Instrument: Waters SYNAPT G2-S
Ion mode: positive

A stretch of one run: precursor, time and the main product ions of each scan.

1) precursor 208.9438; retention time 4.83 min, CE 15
M/Z: 114.056 120.953 120.972 121.065 125.903 132.906 139.970 149.909 150.917 151.907 167.917 168.061 170.106 183.071 183.084 185.931 192.101 195.067
Abundance: 19 29 34 14 31 100 26 58 16 19 16 16 27 41 20 16 16 52

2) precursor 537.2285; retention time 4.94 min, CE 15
M/Z: 136.993 139.106 160.076 191.988 235.172 264.798 273.883 276.995 288.003 299.858 300.129 316.065 343.188 343.195 343.654 344.184 354.869 358.669 360.977 361.197 362.203 363.214 400.769 407.822 454.767 495.075 498.217 511.083
Abundance: 7 7 7 11 13 6 6 6 9 8 10 6 35 11 8 18 6 6 7 100 35 8 6 6 6 7 10 9

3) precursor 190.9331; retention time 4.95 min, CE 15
M/Z: 103.056 105.070 133.069 138.069 142.958 167.997
Abundance: 19 100 22 20 19 24

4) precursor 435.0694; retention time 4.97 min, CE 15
M/Z: 130.076 171.860 173.963 179.043 187.047 189.866 196.079 202.011 210.996 213.138 249.822 263.070 264.199 285.051 293.825 294.804 304.291 320.289 330.841 331.121 331.180 353.099 355.107 355.119 359.806 393.015 432.361 435.072
Abundance: 22 16 17 12 14 20 13 14 15 14 12 13 24 12 19 29 14 21 15 12 12 100 16 34 14 14 18 14

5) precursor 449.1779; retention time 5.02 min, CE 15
M/Z: 105.070 112.075 115.054 119.051 123.044 133.066 143.050 147.045 148.047 150.093 151.099 152.107 161.061 171.044 189.055 190.058 274.144 275.146 276.149 449.178
Abundance: 6 3 12 2 12 10 7 12 2 2 3 11 19 14 96 13 100 17 2 57

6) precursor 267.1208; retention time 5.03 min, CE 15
M/Z: 127.976 133.905 137.008 143.075 143.086 145.102 150.914 155.858 161.135 163.122 166.934 168.091 177.075 179.081 180.916 184.888 190.193 192.136 192.912 197.134 201.079 205.157 207.007 207.088 223.147 241.201 245.941 267.121
Abundance: 73 67 34 54 43 43 78 32 39 34 60 36 40 31 43 61 31 41 47 36 44 41 49 65 41 58 53 100

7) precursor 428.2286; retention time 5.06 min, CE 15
M/Z: 131.080 133.982 150.982 155.089 181.104 182.141 186.990 194.121 198.061 211.943 218.939 222.835 228.028 234.197 239.100 255.155 292.015 302.806 304.793 311.079 311.997 329.131 329.818 333.112 334.676 364.141 368.116 428.226
Abundance: 6 11 8 9 10 6 6 8 11 9 8 10 6 8 13 24 6 8 6 7 7 6 7 8 15 8 14 100

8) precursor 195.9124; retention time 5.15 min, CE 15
M/Z: 109.054 114.966 118.922 136.046 141.940 151.040 155.001 155.021 156.976 167.033 169.098 192.178
Abundance: 39 67 26 20 25 100 39 33 27 22 72 31

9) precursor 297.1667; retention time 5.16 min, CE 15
M/Z: 115.057 122.027 136.990 138.988 139.006 146.021 147.985 150.937 157.104 159.053 161.135 163.990 166.932 175.078 190.030 194.908 205.882 208.029 210.827 223.064 239.022 239.059 239.834 255.090 259.993 262.830 262.877 273.821
Abundance: 41 46 31 29 46 40 29 47 65 33 33 32 29 35 42 30 38 38 49 100 43 32 39 31 36 38 39 33

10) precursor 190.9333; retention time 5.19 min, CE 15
M/Z: 105.070 107.049 115.056 120.070 132.900 133.053 138.066
Abundance: 77 50 100 47 66 50 50

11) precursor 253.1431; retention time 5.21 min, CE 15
M/Z: 107.059 119.009 126.000 126.988 129.072 130.900 132.905 133.911 134.860 138.926 149.913 150.936 156.089 165.020 167.914 179.875 188.866 192.090 194.989 196.889 196.958 197.060 199.034 213.872 220.086 225.065 246.771 248.832
Abundance: 42 32 36 37 29 31 39 54 32 76 41 59 42 44 47 49 29 42 39 54 44 61 64 46 49 100 56 39

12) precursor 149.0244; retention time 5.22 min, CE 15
M/Z: 116.143 128.018
Abundance: 50 100

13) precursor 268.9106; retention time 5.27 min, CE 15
M/Z: 101.978 132.905 141.067 142.077 146.063 148.922 148.977 149.907 150.829 151.082 166.930 166.936 167.919 168.923 169.088 172.822 184.990 185.030 185.082 187.004 187.880 210.881 210.901 210.929 211.009 213.088 228.900 252.105
Abundance: 31 100 34 69 25 32 27 25 63 36 99 56 28 33 30 57 46 46 37 31 28 31 37 27 33 31 34 30

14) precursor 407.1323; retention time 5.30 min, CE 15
M/Z: 109.029 149.002 163.088 166.010 167.036 171.119 183.996 186.910 194.043 215.139 233.065 233.083 233.116 234.121 235.135 249.006 252.122 256.937 261.822 264.802 279.017 286.789 287.073 310.803 310.820 324.809 326.805 373.127
Abundance: 7 8 10 8 7 10 5 6 6 8 6 6 100 9 12 11 11 9 9 9 12 6 6 7 9 7 11 6

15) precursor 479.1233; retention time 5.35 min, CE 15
M/Z: 109.031 119.015 121.033 145.986 153.023 153.027 165.019 165.025 171.034 179.074 183.034 194.936 249.035 259.094 285.080 301.077 303.091 304.086 304.092 304.100 305.083 305.100 321.095 321.109 328.790 399.121 403.106 479.127
Abundance: 3 5 4 4 23 12 5 15 8 5 3 3 3 6 8 6 100 4 16 6 5 10 3 3 4 4 3 19

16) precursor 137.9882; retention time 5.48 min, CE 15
M/Z: 115.056 126.430
Abundance: 100 72

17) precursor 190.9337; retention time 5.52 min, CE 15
M/Z: 105.070 107.050 108.866 110.072 119.051 125.022 134.010 158.073 160.920 162.066 163.020 165.070 166.982 168.815
Abundance: 89 53 39 55 71 100 50 58 61 63 39 60 50 61

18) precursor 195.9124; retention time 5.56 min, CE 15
M/Z: 104.062 107.049 120.953 128.062 129.021 153.068 154.081 179.894
Abundance: 54 100 50 68 70 64 82 82

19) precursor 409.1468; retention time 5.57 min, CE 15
M/Z: 107.087 110.998 121.985 123.082 133.104 141.953 142.010 162.057 175.004 183.072 202.102 211.133 218.099 225.074 233.118 235.129 236.129 242.002 267.849 273.865 309.993 312.976 345.796 352.761 363.822 369.132 369.140 386.308
Abundance: 14 13 18 19 16 17 16 14 17 19 16 17 16 13 24 100 26 17 19 13 28 15 23 15 19 15 30 22

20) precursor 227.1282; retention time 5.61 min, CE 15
M/Z: 100.960 123.092 126.054 129.068 131.088 141.070 143.080 145.032 147.012 150.907 152.916 157.065 158.070 165.071 166.929 167.057 167.090 167.917 177.903 179.037 180.823 184.081 190.932 191.927 202.839 211.074 213.116 224.025
Abundance: 51 27 45 71 61 39 37 39 37 33 49 84 49 47 45 29 37 33 75 39 29 100 33 47 53 57 86 47

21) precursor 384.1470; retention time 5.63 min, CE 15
M/Z: 100.076 118.920 126.023 143.085 150.916 156.071 181.065 201.088 210.148 211.123 211.154 212.838 217.899 230.879 239.037 239.063 255.097 256.051 259.129 259.138 263.711 268.083 286.052 295.138 296.153 315.147 359.152 370.173
Abundance: 82 84 53 47 82 56 69 100 80 60 47 49 67 69 60 47 73 67 47 47 51 58 67 51 73 47 60 51

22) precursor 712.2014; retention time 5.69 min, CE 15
M/Z: 227.069 233.086 243.077 255.097 265.923 296.132 307.061 313.150 320.395 398.115 403.197 416.124 434.129 437.113 456.089 467.115 485.834 519.159 521.197 521.268 535.822 537.773 551.179 553.767 581.973 632.515 662.092 694.216
Abundance: 47 60 62 57 60 77 66 49 45 60 87 55 43 51 62 77 45 100 98 45 49 47 55 47 72 77 45 49

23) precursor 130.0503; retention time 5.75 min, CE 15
M/Z: 116.059
Abundance: 100

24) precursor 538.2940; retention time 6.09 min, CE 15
M/Z: 105.070 107.089 137.062 140.986 166.092 180.104 202.067 221.002 221.047 228.981 231.029 252.006 262.092 264.140 267.031 283.939 287.202 301.041 318.077 327.156 329.212 363.114 363.184 363.245 472.175 495.112 518.278 538.293
Abundance: 4 4 7 4 5 6 5 5 3 4 4 4 4 7 4 3 5 4 4 3 6 6 6 4 5 4 4 100

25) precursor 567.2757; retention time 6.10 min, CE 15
M/Z: 149.086 151.075 158.065 199.114 216.061 217.082 238.915 265.141 272.035 364.219 390.166 390.227 391.185 391.239 391.249 392.239 393.144 393.220 395.224 397.186 452.258 453.178 461.313 511.289 520.309 526.311 527.303 527.322
Abundance: 7 12 11 16 7 6 6 6 6 6 8 10 8 14 6 8 6 11 6 6 6 6 6 7 8 100 8 23

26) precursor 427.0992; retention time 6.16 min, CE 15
M/Z: 105.069 117.071 142.943 145.102 157.111 163.073 166.087 169.052 172.980 175.149 180.026 235.095 236.101 249.018 253.136 255.155 265.071 269.014 272.881 289.097 301.006 312.743 327.058 357.150 368.191 389.228 390.112 395.187
Abundance: 39 50 33 94 81 33 42 42 33 45 33 43 33 33 97 81 36 43 33 38 41 38 37 40 46 100 43 43

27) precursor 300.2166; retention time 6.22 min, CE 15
M/Z: 105.057 105.071 107.051 108.087 114.006 127.926 136.073 138.092 141.071 142.076 144.104 146.103 155.073 162.054 175.111 186.107 187.116 197.097 219.078 231.098 235.101 236.149 238.087 241.146 253.197 263.034 281.116 283.242
Abundance: 57 35 44 34 34 44 35 45 54 37 74 34 36 39 42 100 37 42 35 53 37 34 45 96 43 34 41 44

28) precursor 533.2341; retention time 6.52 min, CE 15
M/Z: 120.082 138.054 199.023 202.068 229.102 243.006 243.033 243.108 243.969 255.094 307.135 321.262 341.164 341.170 346.425 347.147 357.201 358.250 358.256 359.158 359.181 359.206 359.220 405.125 417.226 430.031 442.139 533.237
Abundance: 22 14 19 19 14 16 15 14 19 14 23 18 26 66 14 19 22 17 13 14 34 23 100 14 16 16 29 27

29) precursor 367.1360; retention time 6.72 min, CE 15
M/Z: 120.079 133.103 137.096 140.002 140.007 142.075 145.106 149.071 152.061 155.972 156.981 164.134 169.065 175.055 183.119 185.091 193.101 209.132 225.018 247.101 254.905 285.025 296.061 302.191 307.130 323.282 327.129 367.139
Abundance: 63 56 94 69 100 52 54 65 57 67 54 60 83 67 58 52 54 60 63 67 77 75 87 81 58 52 65 51

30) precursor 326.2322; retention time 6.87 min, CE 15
M/Z: 105.074 109.065 111.000 112.025 119.944 126.009 127.059 131.087 145.099 146.104 149.134 160.119 163.979 166.958 173.110 182.054 183.944 187.937 203.028 229.937 231.930 238.114 243.970 248.946 249.952 250.076 269.174 281.113
Abundance: 27 37 51 29 32 50 43 48 36 29 75 34 39 45 51 29 70 31 29 100 79 35 28 27 32 32 99 31

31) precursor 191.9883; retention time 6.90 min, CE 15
M/Z: 103.055 105.070 111.001 112.998 113.121 114.001 115.056 130.026 132.083 135.046 135.078 149.132 150.050 152.056 152.995 163.059 168.083 176.093 178.078 189.073 190.076
Abundance: 15 46 34 43 20 17 28 15 43 100 27 16 15 23 26 45 18 39 19 29 30

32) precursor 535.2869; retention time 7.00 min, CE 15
M/Z: 150.073 152.082 177.016 227.181 228.918 246.181 257.028 303.858 308.261 315.139 336.066 342.298 357.203 359.173 359.214 359.254 359.263 360.224 361.230 361.238 361.273 362.269 363.250 377.067 403.195 490.182 495.297 535.282
Abundance: 35 39 45 48 45 40 35 39 32 43 37 37 58 52 38 57 44 59 45 38 35 39 82 35 43 40 40 100

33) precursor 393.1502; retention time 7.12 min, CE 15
M/Z: 109.076 131.087 134.105 146.021 161.065 169.066 177.037 181.008 184.968 184.993 195.120 201.164 207.043 213.974 215.066 217.119 224.982 247.132 258.807 268.180 269.088 289.113 296.095 309.935 334.134 348.911 353.176 375.889
Abundance: 67 100 76 65 83 80 46 65 83 50 67 54 57 80 65 85 100 72 76 93 57 72 85 63 46 48 54 57

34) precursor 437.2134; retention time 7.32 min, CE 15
M/Z: 121.064 123.042 123.117 156.040 161.136 162.115 164.111 165.093 171.994 178.079 186.909 189.094 191.178 210.052 214.093 218.080 239.164 261.108 261.185 261.225 263.199 264.993 265.214 315.167 324.171 356.117 390.062 422.155
Abundance: 52 41 65 72 63 43 61 61 48 44 46 46 81 54 54 48 48 48 54 100 44 50 37 37 52 37 52 41

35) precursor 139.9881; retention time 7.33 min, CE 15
M/Z: 100.959 101.061 103.099 115.055
Abundance: 75 100 56 60

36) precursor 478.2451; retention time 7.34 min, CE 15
M/Z: 107.084 109.103 119.082 123.054 175.140 191.932 201.162 219.080 238.086 238.945 238.992 265.148 275.070 283.246 287.106 303.224 305.210 333.244 348.141 375.156 387.163 389.222 392.271 398.169 412.277 438.210 440.161 469.192
Abundance: 47 57 55 41 61 43 100 75 53 45 51 73 45 100 45 69 100 59 63 55 69 78 57 75 59 98 63 47

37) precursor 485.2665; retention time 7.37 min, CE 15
M/Z: 103.036 105.072 118.972 120.092 134.961 144.104 161.999 162.113 213.163 218.971 236.222 248.162 270.169 298.187 298.746 311.195 311.203 324.797 343.173 352.424 365.145 373.267 421.014 426.200 437.182 474.370 480.501 485.268
Abundance: 6 6 7 12 9 6 6 100 10 6 16 7 6 7 6 10 7 7 7 6 6 7 9 27 15 16 7 11

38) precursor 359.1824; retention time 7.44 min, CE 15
M/Z: 105.882 107.087 129.068 135.025 135.119 137.100 149.096 155.088 162.135 163.039 171.114 174.128 180.086 181.097 184.937 185.134 187.114 211.058 211.152 214.824 215.066 225.192 247.170 287.207 289.121 304.734 326.125 328.173
Abundance: 50 40 31 41 40 47 78 33 100 41 50 52 69 38 31 57 40 31 69 57 55 52 55 55 97 57 31 45

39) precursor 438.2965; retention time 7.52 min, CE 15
M/Z: 133.102 135.118 140.911 177.056 183.072 186.133 197.142 204.129 230.961 234.955 235.853 238.074 238.221 243.118 247.100 251.840 256.079 271.078 273.184 305.864 311.119 315.124 324.917 387.038 398.180 399.182 400.440 438.296
Abundance: 16 11 29 10 10 20 12 13 14 22 14 14 13 14 28 17 21 19 13 16 14 12 25 16 14 12 12 100

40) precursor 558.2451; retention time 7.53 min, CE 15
M/Z: 121.101 135.119 142.937 142.941 144.932 145.100 171.118 213.163 299.121 318.910 319.259 342.011 362.048 365.941 375.063 384.457 385.003 423.162 438.294 439.310 453.243 458.262 460.279 476.199 480.569 518.216 521.301 545.211
Abundance: 11 11 14 27 14 18 24 13 10 11 12 13 10 16 12 15 10 10 100 17 20 23 27 14 15 15 13 11

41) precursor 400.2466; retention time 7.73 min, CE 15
M/Z: 115.086 143.084 165.090 178.008 180.139 183.081 193.202 209.805 229.908 233.094 252.149 260.030 266.218 323.231 345.171 365.822 368.118 384.318 398.232 400.248
Abundance: 10 8 10 10 7 8 10 7 6 7 8 10 6 6 16 8 6 9 8 100

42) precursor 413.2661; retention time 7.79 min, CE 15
M/Z: 142.999 170.999 180.103 184.085 193.003 197.098 217.193 219.134 226.254 227.125 229.155 245.086 249.883 297.237 301.137 308.242 317.153 318.837 332.794 353.231 371.163 371.177 373.190 373.241 374.031 395.215 395.239 410.336
Abundance: 53 40 36 51 94 43 34 100 40 70 47 45 34 45 100 38 51 53 57 49 98 38 53 74 38 55 36 47

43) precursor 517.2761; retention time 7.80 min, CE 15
M/Z: 175.078 201.166 207.034 246.863 251.043 257.098 272.010 284.828 295.196 301.164 329.826 340.235 343.060 360.366 362.191 379.981 386.810 421.754 464.708 501.273
Abundance: 30 46 40 44 76 42 30 32 40 30 38 38 34 88 100 32 50 30 38 40

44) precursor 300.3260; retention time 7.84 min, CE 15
M/Z: 111.079 119.084 120.091 129.072 138.968 147.080 155.049 178.111 185.137 188.073 193.103 201.160 202.164 202.827 217.878 219.881 227.152 229.135 240.877 242.055 244.271 270.112 270.300 273.183 286.194 300.329
Abundance: 40 22 50 21 21 25 40 22 28 32 38 31 28 26 24 26 24 40 38 68 44 22 26 29 25 100

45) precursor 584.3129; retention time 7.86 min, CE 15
M/Z: 164.930 178.975 221.267 236.112 237.106 256.842 263.989 286.729 290.125 302.263 331.177 344.942 356.798 383.251 397.201 403.332 403.826 410.179 411.856 412.888 464.251 465.023 492.785 507.281 516.798 517.278 576.896 584.317
Abundance: 37 37 35 62 31 44 73 44 58 62 44 62 44 35 44 38 40 40 35 40 35 40 35 40 100 52 33 96

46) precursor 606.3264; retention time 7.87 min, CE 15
M/Z: 119.086 142.940 150.055 176.973 208.230 225.022 229.218 229.924 232.107 326.173 335.184 340.654 342.811 350.824 376.970 406.136 418.726 419.227 420.033 513.056 518.605 520.813 524.860 537.204 547.337 561.902 604.430 606.325
Abundance: 5 9 5 5 6 9 9 4 4 5 17 4 4 8 4 11 4 5 4 4 8 6 6 12 5 5 5 100

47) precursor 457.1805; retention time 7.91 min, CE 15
M/Z: 154.968 155.070 209.028 213.963 222.909 235.167 246.254 257.005 267.828 269.802 278.789 281.153 282.153 289.707 290.270 307.152 307.260 309.142 336.853 340.007 346.777 352.180 387.693 398.804 399.424 404.411 436.672 440.335
Abundance: 27 48 25 39 23 22 25 22 30 23 22 100 66 38 47 23 75 27 23 25 23 31 66 31 39 34 66 34

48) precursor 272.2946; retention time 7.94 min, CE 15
M/Z: 121.103 124.024 129.068 132.904 181.090 193.895 226.088 244.107 258.106
Abundance: 100 84 44 47 53 37 51 65 44

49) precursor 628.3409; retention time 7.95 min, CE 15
M/Z: 212.102 246.869 338.889 349.053 370.900 382.824 383.195 402.238 409.117 450.144 453.757 457.314 463.257 493.278 502.653 508.255 511.256 518.182 526.639 550.683 554.725 564.753 571.196 585.336 613.355 628.341
Abundance: 62 47 50 44 81 62 56 50 62 94 53 66 53 56 88 97 44 62 44 47 100 53 53 69 56 62

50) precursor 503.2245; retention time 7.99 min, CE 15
M/Z: 132.996 164.014 171.081 175.036 177.163 209.162 233.116 253.957 255.822 264.860 296.778 321.207 323.860 327.192 327.199 328.196 329.175 333.069 345.166 345.848 349.154 368.837 371.794 408.725 464.049 464.258 487.743 499.577
Abundance: 9 15 14 13 9 8 8 8 13 13 13 11 11 100 51 41 13 10 12 17 10 13 12 11 9 19 11 8

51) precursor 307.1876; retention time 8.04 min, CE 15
M/Z: 118.886 121.883 133.099 136.038 156.892 174.088 192.872 193.148 199.020 201.107 207.879 209.873 211.828 222.140 222.909 245.895 255.087 283.104 295.007 301.165 307.189
Abundance: 65 91 25 25 29 73 51 96 76 49 65 44 49 40 40 29 100 31 62 42 60
